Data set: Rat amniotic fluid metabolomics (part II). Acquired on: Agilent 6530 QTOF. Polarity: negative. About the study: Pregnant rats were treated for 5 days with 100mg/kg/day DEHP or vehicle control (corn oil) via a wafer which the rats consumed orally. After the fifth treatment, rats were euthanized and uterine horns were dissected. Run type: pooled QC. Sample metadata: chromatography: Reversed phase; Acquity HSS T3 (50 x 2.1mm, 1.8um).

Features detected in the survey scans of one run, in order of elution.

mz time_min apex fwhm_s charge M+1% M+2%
339.201 25.31 1.8e3 20 - - -
926.570 25.31 9.4e2 9 1 57 -
726.543 25.32 1.9e3 6 1 43 -
793.593 25.32 1.6e3 5 - - -
278.883 25.32 1.5e3 4 - - -
933.582 25.32 9.5e2 5 1 59 -
871.614 25.33 2.2e3 4 1 51 -
777.565 25.33 1.1e3 6 - - -
889.577 25.33 1.1e3 6 1 44 -
174.873 25.33 1.0e3 8 - - -
924.591 25.33 1.0e3 9 - - -
260.908 25.33 9.5e2 5 - - -
856.609 25.34 2.9e3 9 - - -
362.944 25.34 1.4e3 13 - - -
888.575 25.34 1.2e3 6 - - -
818.534 25.36 2.1e3 6 1 57 22
231.931 25.36 1.7e3 17 - - -
602.529 25.36 1.7e3 5 1 45 41
938.602 25.37 2.4e3 5 1 93 36
698.504 25.37 2.2e3 4 1 61 24
852.656 25.37 1.6e3 6 1 64 -
842.628 25.38 2.2e3 5 1 52 -
278.888 25.40 1.3e3 6 - - -
232.916 25.41 1.5e3 32 - - -
184.905 25.42 1.3e3 15 - - -
197.809 25.43 1.4e3 15 - - -
174.870 25.43 1.1e3 12 - - -
148.936 25.43 1.1e3 9 - - -
173.956 25.43 2.3e3 5 - - -
874.579 25.44 2.0e3 7 1 55 -
269.840 25.44 1.0e3 18 - - -
857.520 25.45 2.3e3 62 - - -
796.565 25.45 1.7e3 6 1 48 44
936.552 25.45 1.1e3 6 - - -
248.965 25.46 2.2e3 47 - - -
195.813 25.46 1.1e3 35 - - -
194.921 25.48 1.0e3 6 - - -
776.558 25.48 2.3e3 21 - - -
414.889 25.48 9.8e2 36 - - -
858.527 25.50 1.6e3 25 - - -
